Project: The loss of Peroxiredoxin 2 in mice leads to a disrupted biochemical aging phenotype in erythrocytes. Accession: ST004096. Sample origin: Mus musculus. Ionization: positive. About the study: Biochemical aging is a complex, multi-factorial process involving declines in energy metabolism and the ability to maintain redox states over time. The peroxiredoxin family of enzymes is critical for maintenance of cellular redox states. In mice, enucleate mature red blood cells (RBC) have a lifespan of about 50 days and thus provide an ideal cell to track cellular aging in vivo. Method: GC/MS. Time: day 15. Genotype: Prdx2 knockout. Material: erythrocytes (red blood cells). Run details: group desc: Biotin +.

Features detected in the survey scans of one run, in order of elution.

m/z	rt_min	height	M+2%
96.1	8.31	1.2e5	-
111.2	8.31	1.2e5	-
191.2	8.31	1.1e5	-
279.1	8.31	1.0e5	-
293.8	8.31	1.0e5	-
193.1	8.31	8.3e4	-
68.0	8.31	8.2e4	-
264.3	8.31	7.1e4	-
153.3	8.31	7.1e4	-
109.2	8.31	7.4e4	-
148.1	8.33	7.9e4	-
78.1	8.34	7.7e4	-
149.1	8.35	7.8e4	-
281.1	8.37	1.0e5	-
146.6	8.37	1.6e5	-
194.3	8.37	7.2e4	-
69.0	8.38	1.1e5	-
120.0	8.39	7.8e4	-
115.2	8.40	1.9e5	-
86.2	8.40	2.3e5	4
185.3	8.42	1.4e5	-
142.0	8.42	1.1e5	-
209.1	8.43	1.3e5	-
191.1	8.43	9.6e4	-
74.2	8.44	7.8e4	-
146.6	8.45	1.2e5	-
96.1	8.47	9.1e4	-
260.2	8.49	1.5e5	-
132.7	8.51	7.0e4	-
114.9	8.53	7.8e4	-
56.2	8.55	8.2e4	-
69.0	8.56	1.1e5	-
222.2	8.56	8.4e4	-
223.1	8.56	1.7e5	-
58.1	8.56	1.3e5	-
110.2	8.56	9.8e4	-
96.1	8.57	1.1e5	-
190.7	8.57	7.4e4	-
206.5	8.58	9.4e4	-
281.4	8.58	7.2e4	-
281.1	8.60	8.9e4	-
75.4	8.60	7.6e4	-
221.2	8.61	9.6e4	-
191.3	8.62	7.9e4	-
148.1	8.63	1.1e5	-
96.3	8.65	7.4e4	-
208.1	8.68	1.5e5	-
280.8	8.68	8.3e4	-
281.2	8.69	1.1e5	-
76.1	8.69	7.1e4	-
146.5	8.69	1.2e5	-
211.0	8.69	7.4e4	-
69.1	8.70	7.9e4	-
86.2	8.70	9.8e4	-
212.3	8.70	9.0e4	-
198.1	8.70	7.3e4	-
211.2	8.71	1.0e5	-
221.1	8.77	1.2e5	-
145.9	8.77	7.6e4	-
267.1	8.78	7.3e4	-
208.3	8.78	1.1e5	-
77.1	8.79	1.3e5	-
72.2	8.80	1.5e5	-
114.8	8.80	7.1e4	-
102.0	8.81	1.1e5	-
209.1	8.81	1.0e5	-
243.3	8.81	7.3e4	-
69.1	8.82	9.1e4	-
209.2	8.82	1.2e5	-
84.2	8.83	8.9e4	-
75.1	8.83	2.4e5	-
133.2	8.83	9.1e4	-
128.2	8.84	3.0e5	18
74.1	8.84	2.0e5	-
156.2	8.84	1.1e5	-
230.2	8.84	7.3e4	-
131.1	8.84	8.3e4	-
204.3	8.84	7.1e4	-
86.1	8.85	1.3e5	-
56.1	8.86	1.2e5	-
108.2	8.86	7.9e4	-
96.1	8.87	1.5e5	-
280.3	8.87	9.5e4	-
124.1	8.87	8.6e4	-
58.2	8.87	8.5e4	-
205.1	8.89	1.0e5	-
188.2	8.89	9.9e4	-
86.2	8.91	2.4e5	-
195.2	8.92	1.6e5	-
267.1	8.92	8.1e4	-
355.1	8.93	8.4e4	25
77.0	8.93	1.6e5	-
281.1	8.93	1.2e5	-
72.1	8.94	7.5e4	-
191.2	8.95	8.2e4	-
148.1	8.95	9.0e4	-
86.1	8.98	1.8e5	-
209.2	8.99	9.3e4	-
189.4	8.99	7.2e4	-
190.9	9.00	8.5e4	-
96.2	9.01	8.0e4	-
208.1	9.03	1.3e5	-
281.1	9.05	8.3e4	-
86.2	9.05	1.2e5	-
191.0	9.07	7.2e4	-
117.0	9.09	7.2e4	-
451.1	9.10	2.4e5	25
133.2	9.10	7.8e4	-
74.2	9.10	8.0e4	-
72.3	9.11	8.8e4	-
146.3	9.11	7.0e4	-
96.2	9.14	7.5e4	-
86.1	9.14	1.0e5	-
205.9	9.15	8.3e4	-
69.0	9.15	7.6e4	-
85.7	9.15	7.0e4	-
148.0	9.16	1.1e5	-
282.2	9.19	7.8e4	-
206.6	9.19	1.4e5	-
76.7	9.20	9.5e4	-
341.4	9.22	8.3e4	-
191.1	9.23	7.9e4	-
86.1	9.25	1.4e5	-
148.6	9.26	7.6e4	-
209.1	9.26	8.3e4	-
76.1	9.27	8.1e4	-
281.2	9.28	1.2e5	-
96.2	9.29	7.1e4	-
132.9	9.30	1.3e5	-
89.3	9.30	1.4e5	-
119.1	9.30	1.4e5	-
70.9	9.30	1.1e5	-
104.1	9.30	1.0e5	-
117.1	9.30	9.9e4	-
70.1	9.30	8.5e4	-
51.2	9.30	7.8e4	-
103.2	9.30	7.1e4	-
105.0	9.31	3.2e5	-
65.0	9.31	2.5e5	-
133.2	9.31	2.2e5	-
57.2	9.31	1.8e5	-
78.1	9.31	1.8e5	-
77.1	9.31	1.7e5	-
55.1	9.31	1.6e5	-
89.9	9.31	1.6e5	-
71.2	9.31	1.4e5	-
217.5	9.31	1.0e5	-
56.2	9.31	8.8e4	-
115.2	9.31	7.2e4	-
78.9	9.31	7.0e4	-
90.3	9.31	1.9e5	-
69.1	9.31	1.2e5	-
148.2	9.33	8.9e4	-
96.1	9.34	7.3e4	-
145.8	9.35	8.2e4	-
190.3	9.35	7.2e4	-
276.1	9.36	2.9e5	-
261.3	9.36	1.9e5	-
115.0	9.36	1.2e5	-
119.1	9.36	1.1e5	-
189.2	9.36	1.8e5	-
203.2	9.36	1.7e5	-
165.1	9.36	1.7e5	-
145.2	9.36	1.4e5	-
129.2	9.36	1.4e5	-
77.0	9.36	1.3e5	-
91.1	9.36	1.2e5	-
205.1	9.36	1.1e5	-
105.2	9.36	1.1e5	-
56.2	9.36	1.0e5	-
191.2	9.36	9.6e4	-
133.2	9.36	9.6e4	-
116.1	9.36	9.5e4	-
219.2	9.36	9.3e4	-
117.1	9.36	9.2e4	-
141.1	9.36	9.0e4	-
220.3	9.36	8.9e4	-
209.1	9.36	8.4e4	-
131.2	9.36	8.4e4	-
128.2	9.36	8.4e4	-
206.3	9.36	8.2e4	-
163.2	9.36	7.9e4	-
53.2	9.36	7.7e4	-
161.2	9.36	7.6e4	-
55.1	9.37	1.4e5	-
291.0	9.37	1.2e5	-
58.1	9.37	1.1e5	-
86.4	9.37	1.1e5	-
156.1	9.43	2.2e5	-
84.2	9.43	2.6e5	-
86.1	9.43	1.2e5	-
128.3	9.47	1.5e5	-
217.1	9.48	2.4e5	-
72.2	9.48	1.3e5	-
55.2	9.48	1.1e5	-
131.2	9.48	7.6e4	-
129.1	9.48	7.3e4	-
281.2	9.50	1.2e5	-
149.1	9.50	7.9e4	-
86.2	9.51	1.5e5	-
208.1	9.55	1.6e5	-
66.1	9.55	7.8e4	-
191.1	9.57	7.2e4	-
129.1	9.57	1.4e5	-
316.4	9.57	7.3e4	-
211.2	9.58	3.0e5	11
229.3	9.58	2.3e5	-
149.2	9.58	1.9e5	-
113.0	9.58	1.8e5	-
345.3	9.58	1.7e5	-
130.2	9.58	1.6e5	-
100.1	9.58	1.5e5	-
344.2	9.58	1.5e5	-
112.2	9.58	1.4e5	-
218.2	9.58	1.3e5	-
230.2	9.58	1.2e5	-
145.4	9.58	9.7e4	-
116.1	9.58	8.1e4	-
214.2	9.58	8.0e4	-
114.0	9.58	7.7e4	-
144.0	9.58	7.2e4	-
329.0	9.58	7.1e4	-
139.1	9.58	2.4e5	-
146.3	9.58	2.4e5	-
127.3	9.58	2.2e5	-
131.0	9.58	2.0e5	-
133.1	9.58	1.9e5	-
200.2	9.58	1.6e5	-
301.2	9.58	1.4e5	-
59.1	9.58	1.4e5	-
202.3	9.58	1.3e5	-
132.1	9.58	1.1e5	-
86.0	9.58	1.0e5	-
154.3	9.58	1.0e5	-
115.1	9.58	9.1e4	-
346.3	9.58	7.6e4	-
58.1	9.58	7.6e4	-
77.1	9.58	1.7e5	-
217.2	9.58	1.1e5	-
145.9	9.58	1.1e5	-
100.3	9.58	7.1e4	-
146.8	9.65	2.1e5	-
206.4	9.65	1.0e5	-
72.6	9.66	1.9e5	-
209.2	9.71	9.5e4	-
54.2	9.72	1.3e5	-
61.1	9.73	3.2e5	-
67.1	9.73	2.8e5	-
201.2	9.73	2.7e5	-
133.1	9.73	2.6e5	-
56.1	9.73	2.5e5	-
95.2	9.73	2.4e5	-
227.3	9.73	2.4e5	23
97.1	9.73	2.3e5	-
59.1	9.73	2.2e5	-
98.1	9.73	2.0e5	-
115.0	9.73	1.7e5	-
81.1	9.73	1.6e5	-
185.1	9.73	1.6e5	-
187.3	9.73	1.6e5	-
269.2	9.73	1.5e5	-
243.3	9.73	1.4e5	-
143.3	9.73	1.4e5	-
68.1	9.73	1.3e5	-
159.1	9.73	1.3e5	-
99.2	9.73	1.3e5	-
89.1	9.73	1.2e5	-
242.9	9.73	1.2e5	-
85.2	9.73	1.2e5	-
86.1	9.73	1.1e5	-
112.2	9.73	1.1e5	-
267.2	9.73	1.0e5	-
84.1	9.73	9.7e4	-
257.3	9.73	8.1e4	-
105.2	9.73	7.5e4	-
60.1	9.73	7.0e4	-
157.1	9.73	7.0e4	-
71.2	9.73	3.3e5	-
83.1	9.73	1.8e5	-
144.2	9.73	1.6e5	-
58.1	9.73	1.4e5	-
70.1	9.73	1.4e5	-
267.9	9.73	1.2e5	-
127.5	9.73	1.0e5	-
53.2	9.73	9.1e4	-
96.0	9.73	9.1e4	-
199.1	9.73	8.8e4	-
111.1	9.73	7.8e4	-
171.2	9.73	7.6e4	-
88.2	9.73	7.0e4	-
77.4	9.74	1.1e5	-
281.1	9.74	1.4e5	-
72.2	9.75	2.1e5	-
358.2	9.75	1.9e5	-
211.1	9.75	1.3e5	22
103.1	9.75	1.2e5	-
315.3	9.75	1.0e5	-
341.1	9.75	8.0e4	-
149.1	9.75	7.8e4	-
193.1	9.75	7.4e4	-
101.1	9.76	1.4e5	-
298.4	9.76	1.1e5	-
299.9	9.76	9.9e4	-
191.2	9.76	7.4e4	-
217.0	9.80	1.1e5	-
206.1	9.81	8.3e4	-
221.2	9.82	8.5e4	-
146.2	9.82	1.0e5	-
341.1	9.82	9.1e4	-
281.2	9.84	1.1e5	-
165.0	9.84	9.4e4	-
191.0	9.84	8.5e4	-
269.1	9.84	2.0e5	-
251.8	9.84	7.2e4	-
193.1	9.84	7.2e4	-
331.1	9.85	2.9e5	-
332.1	9.85	1.1e5	-
195.2	9.85	1.0e5	-
154.1	9.85	9.2e4	-
270.2	9.85	7.7e4	-
268.1	9.85	7.2e4	-
315.1	9.85	7.1e4	-
252.4	9.85	2.4e5	-
154.4	9.85	1.8e5	-
149.2	9.85	1.6e5	-
346.1	9.85	1.2e5	-
131.1	9.85	1.0e5	-
158.1	9.85	9.7e4	-
119.1	9.85	7.3e4	-
91.0	9.85	7.3e4	-
155.0	9.85	3.1e5	-
74.1	9.85	2.2e5	-
245.2	9.85	2.0e5	-
157.1	9.85	1.6e5	-
72.2	9.85	1.2e5	-
115.2	9.85	1.1e5	-
126.1	9.85	8.9e4	-
128.3	9.85	8.0e4	-
56.1	9.85	7.5e4	-
229.3	9.85	7.4e4	-
145.2	9.85	7.4e4	-
127.6	9.85	7.2e4	-
133.1	9.86	1.4e5	-
205.2	9.86	7.0e4	-
193.2	9.87	9.5e4	-
148.3	9.92	8.7e4	-
74.9	9.93	1.6e5	-
206.2	9.93	8.3e4	-
59.1	9.93	1.2e5	-
146.4	9.93	7.2e4	-
295.1	9.99	1.3e5	-
72.5	9.99	2.0e5	-
86.2	9.99	1.3e5	-
209.1	9.99	9.7e4	-
191.1	9.99	8.0e4	-
281.2	10.02	1.3e5	-
357.2	10.04	1.1e5	-
315.1	10.04	9.2e4	-
83.9	10.04	8.8e4	-
101.1	10.04	3.4e5	-
302.2	10.04	3.3e5	10
130.1	10.04	3.2e5	-
99.2	10.04	3.1e5	-
211.1	10.04	2.9e5	-
299.2	10.04	2.9e5	-
224.0	10.04	2.6e5	-
117.1	10.04	2.2e5	-
191.2	10.04	1.6e5	-
86.1	10.04	1.5e5	-
115.2	10.04	1.5e5	-
328.2	10.04	1.4e5	-
212.1	10.04	1.4e5	-
223.1	10.04	1.2e5	-
145.1	10.04	1.1e5	-
298.5	10.04	1.1e5	-
158.3	10.04	1.1e5	-
163.2	10.04	1.1e5	-
196.1	10.04	1.0e5	-
116.1	10.04	1.0e5	-
56.1	10.04	1.0e5	-
119.2	10.04	9.0e4	-
62.9	10.04	8.3e4	-
155.2	10.04	8.2e4	-
222.1	10.04	8.1e4	-
55.1	10.04	7.9e4	-
176.0	10.04	7.7e4	-
134.1	10.04	7.7e4	-
146.5	10.05	3.4e5	-
103.1	10.05	3.0e5	-
127.1	10.05	2.9e5	-
301.2	10.05	2.7e5	-
203.1	10.05	2.5e5	25
89.1	10.05	2.4e5	-
58.1	10.05	2.4e5	-
91.1	10.05	2.1e5	-
145.6	10.05	2.0e5	-
215.0	10.05	2.0e5	-
77.1	10.05	1.9e5	-
210.1	10.05	1.8e5	-
213.1	10.05	1.8e5	-
